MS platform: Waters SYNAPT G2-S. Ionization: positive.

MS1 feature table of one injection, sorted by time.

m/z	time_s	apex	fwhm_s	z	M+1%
194.960	65	1.0e3	12	-	-
350.121	65	8.6e2	16	-	-
168.981	65	8.5e2	12	-	-
218.988	65	8.1e2	21	-	-
229.097	65	6.9e2	20	-	-
271.106	65	6.0e2	20	-	-
101.060	70	2.4e3	16	-	-
276.070	70	1.9e3	13	-	-
213.036	70	1.5e3	13	-	-
303.070	70	1.5e3	16	-	-
211.107	70	1.1e3	20	-	-
267.077	70	9.0e2	20	-	-
227.138	70	8.6e2	20	-	-
272.109	70	8.2e2	28	-	-
313.081	70	6.2e2	16	-	-
156.981	73	2.4e3	16	-	-
274.102	73	2.2e3	25	-	-
191.035	73	2.2e3	16	-	-
269.109	73	1.9e3	23	-	-
442.104	73	1.7e3	12	-	-
181.096	73	1.4e3	32	-	-
184.096	73	1.3e3	20	-	-
230.045	73	1.2e3	20	-	-
203.049	73	1.1e3	43	-	-
280.090	73	9.8e2	25	-	-
259.995	73	9.7e2	28	-	-
293.054	73	8.9e2	12	-	-
281.073	73	8.8e2	20	-	-
345.021	73	6.5e2	24	-	-
222.037	73	6.2e2	20	-	-
225.084	73	5.9e2	12	-	-
224.103	73	4.1e2	31	-	-
309.176	73	3.3e2	16	-	-
142.122	78	1.6e3	23	-	-
406.095	78	5.5e2	44	-	-
218.927	78	4.2e2	28	-	-
136.931	82	1.9e3	61	-	-
311.122	82	1.1e3	24	-	-
253.114	82	9.2e2	20	-	-
189.012	82	7.9e2	15	-	-
215.971	82	7.2e2	20	-	-
182.996	82	6.7e2	23	-	-
201.020	82	5.2e2	23	-	-
389.043	82	4.9e2	20	-	-
153.911	82	4.2e2	31	-	-
112.956	82	4.1e2	28	-	-
158.961	82	3.8e2	31	-	-
193.930	82	3.8e2	31	-	-
104.071	85	2.2e3	15	-	-
143.082	85	1.8e3	20	-	-
110.060	85	1.6e3	15	-	-
185.042	85	1.6e3	28	-	-
283.078	85	1.1e3	15	-	-
151.038	85	1.1e3	24	-	-
143.001	85	8.8e2	15	-	-
269.160	85	7.5e2	20	-	-
141.958	85	6.9e2	41	-	-
144.992	85	6.7e2	41	-	-
173.961	85	6.4e2	20	-	-
385.187	85	5.0e2	23	-	-
126.971	85	3.6e2	28	-	-
190.045	90	1.2e3	25	-	-
250.959	90	8.9e2	20	-	-
136.048	90	8.4e2	20	-	-
140.081	90	6.4e2	15	-	-
122.059	90	6.1e2	40	-	-
117.935	90	5.1e2	23	-	-
115.966	90	4.2e2	33	-	-
112.075	93	2.1e3	25	-	-
195.911	93	1.5e3	40	-	-
167.031	93	1.5e3	28	-	-
365.044	93	1.4e3	13	-	-
261.080	93	1.2e3	25	-	-
413.264	93	9.3e2	43	-	-
190.933	93	7.5e2	28	-	-
268.909	93	4.2e2	20	-	-
130.966	93	3.1e2	16	-	-
159.065	98	2.1e3	16	-	-
122.024	98	2.0e3	16	-	-
162.021	98	2.0e3	32	-	-
151.922	98	6.3e2	31	-	-
243.041	98	3.8e2	23	-	-
115.039	98	3.4e2	28	-	-
114.971	98	3.4e2	16	-	-
148.040	106	2.4e3	12	-	-
149.022	106	2.0e3	12	-	-
210.074	106	1.3e3	28	-	-
220.061	106	1.1e3	12	-	-
124.075	106	1.1e3	20	-	-
273.093	106	6.8e2	16	-	-
180.102	110	2.0e3	49	-	-
230.046	110	2.0e3	29	-	-
273.112	110	1.5e3	20	-	-
244.061	113	2.5e3	32	-	-
256.116	113	2.3e3	25	-	-
170.080	113	2.1e3	12	-	-
125.071	113	1.9e3	20	-	-
159.080	113	1.9e3	45	-	-
226.069	113	1.9e3	20	-	-
198.043	113	1.4e3	32	-	-
394.162	113	8.4e2	17	-	-
274.091	118	2.4e3	24	-	-
156.076	118	2.3e3	29	-	-
110.071	118	2.1e3	20	-	-
169.049	118	2.0e3	20	-	-
368.146	118	1.3e3	24	-	-
101.060	118	1.0e3	24	-	-
210.112	118	1.0e3	29	-	-
243.169	122	2.1e3	25	-	-
164.035	122	2.1e3	37	-	-
145.064	122	1.8e3	29	-	-
212.090	122	1.7e3	37	-	-
194.080	122	1.5e3	49	-	-
229.067	122	1.4e3	45	-	-
215.088	122	1.3e3	29	-	-
150.091	122	1.0e3	33	-	-
304.120	126	1.1e3	29	-	-
175.148	130	2.3e3	24	-	-
133.064	130	2.0e3	57	-	-
429.168	130	1.5e3	32	-	-
133.101	135	2.5e3	86	-	-
161.096	135	2.4e3	24	-	-
225.073	135	2.2e3	25	-	-
467.185	135	2.0e3	42	-	-
271.096	135	1.8e3	29	-	-
189.090	135	1.8e3	41	-	-
135.116	135	1.7e3	29	-	-
443.149	135	1.5e3	42	-	-
211.094	135	1.2e3	45	-	-
151.111	135	1.1e3	57	-	-
223.132	138	2.0e3	25	-	-
209.153	138	1.9e3	52	-	-
249.073	138	1.3e3	37	-	-
421.106	142	1.2e3	57	-	-
371.129	147	1.5e3	57	-	-
113.986	147	8.5e2	57	-	-
179.105	150	1.9e3	29	-	-
191.142	150	1.8e3	24	-	-
443.187	150	1.4e3	37	-	-
173.132	150	1.1e3	77	-	-
249.145	150	1.1e3	29	-	-
139.075	150	7.3e2	33	-	-
283.072	155	2.3e3	32	-	-
289.110	155	1.9e3	29	-	-
413.263	155	1.7e3	17	-	-
141.018	155	1.7e3	24	-	-
291.121	155	1.2e3	40	-	-
365.119	159	2.3e3	41	-	-
166.084	159	2.0e3	17	-	-
263.087	159	1.8e3	20	-	-
255.119	159	1.2e3	17	-	-
335.144	159	9.8e2	17	-	-
237.109	159	9.1e2	20	-	-
281.135	159	6.6e2	17	-	-
193.121	163	1.6e3	37	-	-
355.170	163	1.2e3	25	-	-
453.172	163	1.0e3	41	-	-
357.111	163	7.9e2	37	-	-
310.133	163	7.7e2	41	-	-
163.111	167	1.1e3	74	-	-
373.145	170	2.3e3	44	-	-
217.121	170	2.0e3	45	-	-
175.075	170	1.8e3	25	-	-
109.065	170	1.6e3	28	-	-
207.137	170	1.4e3	24	-	-
201.955	170	1.2e3	37	-	-
175.111	170	1.2e3	72	-	-
161.132	170	1.1e3	85	-	-
157.101	170	1.1e3	52	-	-
128.062	170	9.9e2	48	-	-
219.137	170	9.7e2	28	-	-
181.121	170	7.2e2	15	-	-
141.068	170	5.8e2	20	-	-
203.142	170	4.0e2	76	-	-
239.125	175	2.4e3	28	-	-
293.137	175	1.4e3	44	-	-
303.084	175	1.3e3	20	-	-
235.093	179	1.6e3	45	-	-
201.123	179	9.7e2	25	-	-
303.157	179	7.1e2	25	-	-
166.084	184	2.0e3	23	-	-
111.080	184	1.9e3	25	-	-
413.139	184	1.7e3	17	-	-
113.986	184	1.4e3	23	-	-
185.023	184	1.1e3	20	-	-
297.165	184	1.1e3	52	-	-
414.267	184	8.0e2	48	-	-
307.151	184	7.1e2	36	-	-
194.117	184	7.0e2	45	-	-
333.130	184	6.1e2	60	-	-
427.154	187	2.4e3	28	-	-
396.166	187	2.1e3	23	-	-
357.149	187	2.0e3	16	-	-
203.179	187	1.0e3	36	-	-
235.132	187	9.7e2	48	-	-
136.931	187	9.0e2	164	-	-
323.145	187	8.0e2	36	-	-
467.150	187	6.8e2	23	-	-
219.173	187	6.6e2	68	-	-
234.082	187	6.5e2	48	-	-
293.170	187	6.1e2	40	-	-
280.113	187	4.2e2	40	-	-
415.136	187	3.8e2	23	-	-
140.068	192	2.0e3	64	-	-
399.163	192	1.6e3	20	-	-
243.119	192	1.4e3	23	-	-
405.113	192	1.4e3	23	-	-
305.155	192	1.4e3	28	-	-
251.162	192	1.2e3	33	-	-
233.153	192	7.7e2	73	-	-
454.209	192	5.9e2	49	-	-
469.167	195	1.6e3	36	-	-
407.129	195	1.3e3	36	-	-
141.091	195	7.4e2	32	-	-
193.049	195	6.6e2	53	-	-
147.044	199	1.9e3	15	-	-
201.127	199	1.4e3	28	-	-
337.162	199	1.4e3	15	-	-
187.111	199	1.1e3	28	-	-
465.173	199	6.0e2	40	-	-
141.070	199	5.6e2	60	-	-
273.165	203	1.9e3	16	-	-
229.140	203	1.8e3	25	-	-
253.104	203	1.8e3	16	-	-
253.140	203	1.2e3	61	-	-
245.077	203	8.4e2	23	-	-
221.153	203	6.2e2	48	-	-
179.063	203	5.2e2	48	-	-
473.197	207	1.8e3	28	1	25
287.145	207	1.6e3	25	-	-
247.092	207	1.5e3	56	-	-
151.075	207	1.5e3	16	-	-
291.119	207	6.2e2	16	-	-
321.167	207	3.5e2	28	-	-
163.075	212	2.5e3	13	-	-
469.201	212	2.2e3	41	-	-
429.111	212	6.7e2	45	-	-
139.076	212	5.7e2	28	-	-
181.932	212	3.8e2	20	-	-
281.135	212	3.2e2	28	-	-
138.989	212	3.1e2	51	-	-
330.135	215	2.4e3	23	-	-
546.252	215	1.4e3	20	-	-
175.111	215	1.2e3	16	-	-
147.116	215	1.1e3	20	-	-
305.134	215	5.7e2	45	-	-
469.196	215	5.5e2	36	-	-
225.043	220	2.4e3	16	-	-
357.149	220	1.4e3	16	-	-
219.100	220	1.2e3	36	-	-
401.139	220	9.4e2	48	-	-
153.127	220	7.7e2	20	-	-
207.110	220	7.4e2	112	-	-
279.118	220	6.3e2	28	-	-
184.885	220	4.1e2	48	-	-
181.122	220	4.0e2	40	-	-
365.118	223	2.4e3	16	-	-
113.986	223	1.9e3	15	-	-
394.194	223	1.2e3	20	-	-
259.096	223	1.0e3	45	-	-
336.180	223	9.1e2	28	-	-
195.099	223	7.7e2	35	-	-
195.137	223	4.4e2	40	-	-
110.009	223	3.9e2	127	-	-
149.132	223	3.8e2	40	-	-
102.013	223	3.1e2	48	-	-
171.116	223	2.8e2	28	-	-
231.135	227	2.0e3	28	-	-
307.114	227	2.0e3	15	-	-
471.215	227	2.0e3	25	-	-
191.143	227	1.8e3	20	-	-
231.100	227	1.6e3	28	-	-
179.106	227	8.6e2	20	-	-
505.127	227	8.6e2	20	-	-
355.133	227	8.3e2	32	-	-
153.054	227	7.7e2	28	-	-
305.157	227	4.4e2	36	-	-
235.094	227	4.2e2	41	-	-
247.889	227	3.3e2	25	-	-
159.116	232	1.5e3	28	-	-
363.140	232	1.3e3	16	-	-
253.140	232	1.2e3	20	-	-
173.078	232	1.2e3	116	-	-
177.127	232	1.1e3	16	-	-
165.054	232	1.1e3	40	-	-
499.115	232	9.4e2	20	-	-
313.159	232	9.3e2	25	-	-
273.111	232	7.6e2	16	-	-
335.145	232	4.0e2	25	-	-
201.886	232	3.0e2	48	-	-
263.088	235	2.5e3	16	-	-
497.124	235	2.2e3	16	-	-
167.106	235	2.1e3	23	-	-
229.081	235	1.5e3	25	-	-
211.130	235	1.4e3	20	-	-
381.113	235	1.4e3	20	-	-
298.049	235	1.1e3	25	-	-
158.961	235	8.9e2	173	-	-
397.145	240	2.4e3	13	-	-
443.153	240	2.3e3	16	-	-
249.110	240	2.3e3	32	-	-
233.115	240	2.0e3	16	-	-
405.112	240	1.3e3	25	-	-
423.125	240	1.3e3	48	-	-
195.087	240	4.0e2	135	-	-
429.235	240	3.5e2	48	-	-
191.142	243	1.8e3	20	-	-
361.137	243	1.5e3	25	-	-
453.211	243	7.8e2	21	-	-
192.949	243	4.3e2	68	-	-
124.955	243	4.3e2	36	-	-
109.065	243	3.7e2	32	-	-
152.985	243	3.5e2	25	-	-
189.090	248	2.4e3	32	-	-
193.062	248	8.8e2	36	-	-
341.157	248	8.4e2	25	-	-
196.912	248	3.1e2	28	-	-
215.015	248	2.8e2	41	-	-
326.195	251	1.3e3	32	-	-
471.181	251	1.2e3	20	-	-
257.134	251	6.9e2	16	-	-
278.175	251	5.2e2	16	-	-
214.916	251	4.6e2	60	-	-
139.006	255	2.5e3	15	-	-
431.131	255	2.4e3	20	-	-
409.146	255	1.6e3	28	-	-
358.220	255	1.4e3	20	-	-
182.058	255	1.3e3	15	-	-
171.100	255	7.4e2	23	-	-
523.251	255	6.5e2	23	-	-
250.898	255	5.5e2	56	-	-
125.986	260	1.6e3	200	-	-
455.186	260	6.8e2	116	-	-
327.143	260	4.9e2	28	-	-
193.131	260	3.0e2	32	-	-
397.144	263	2.2e3	16	-	-
215.127	263	1.6e3	17	-	-
167.106	263	9.7e2	13	-	-
221.115	263	8.6e2	48	-	-
283.115	263	4.4e2	28	-	-
265.139	263	3.9e2	45	-	-
455.180	268	1.8e3	25	-	-
209.115	268	1.5e3	20	-	-
413.140	268	1.4e3	17	-	-
103.054	268	5.6e2	20	-	-
339.176	268	5.4e2	32	-	-
235.092	268	5.1e2	25	-	-
183.117	271	2.2e3	20	-	-
128.062	271	2.0e3	20	-	-
189.126	271	2.0e3	20	-	-
109.101	271	1.9e3	17	-	-
187.111	271	1.7e3	25	-	-
121.101	271	1.6e3	17	-	-
217.085	271	1.6e3	20	-	-
173.096	271	1.5e3	17	-	-
181.122	271	1.4e3	28	-	-
145.064	271	1.3e3	17	-	-
187.075	271	1.3e3	28	-	-
207.137	271	1.2e3	20	-	-
169.101	271	1.2e3	25	-	-
155.085	271	1.1e3	23	-	-
284.069	271	1.1e3	23	-	-
237.147	271	1.1e3	20	-	-
141.068	271	9.6e2	25	-	-
281.134	271	8.7e2	32	-	-
232.996	271	8.2e2	40	-	-
203.143	271	7.4e2	36	-	-
167.974	271	6.3e2	28	-	-
307.151	271	6.2e2	53	-	-
137.060	271	5.9e2	28	-	-
125.059	271	4.4e2	53	-	-
287.202	271	4.2e2	23	-	-
233.152	276	1.7e3	23	-	-
291.118	276	1.4e3	15	-	-
123.117	276	1.1e3	25	-	-
297.113	276	7.9e2	28	-	-
156.042	276	5.2e2	135	-	-
137.964	276	2.2e2	28	-	-
450.173	280	1.6e3	20	-	-
285.184	280	1.2e3	20	-	-
179.917	280	4.4e2	148	-	-
237.934	280	3.8e2	88	-	-
253.141	283	2.1e3	36	-	-
112.956	283	1.2e3	180	-	-
209.927	283	5.4e2	160	-	-
141.128	283	4.6e2	32	-	-
205.122	288	1.5e3	16	-	-
457.201	288	1.3e3	56	-	-
201.126	288	1.0e3	20	-	-
154.966	288	7.7e2	72	-	-
305.155	288	2.7e2	36	-	-
199.147	288	2.1e2	48	-	-
453.207	291	1.3e3	39	-	-
279.119	291	1.0e3	28	-	-
130.966	291	9.0e2	129	-	-
215.106	291	6.6e2	44	-	-
222.960	291	3.3e2	31	-	-
411.160	296	1.9e3	20	1	14
308.151	296	1.6e3	23	-	-
268.909	296	1.5e3	87	-	-
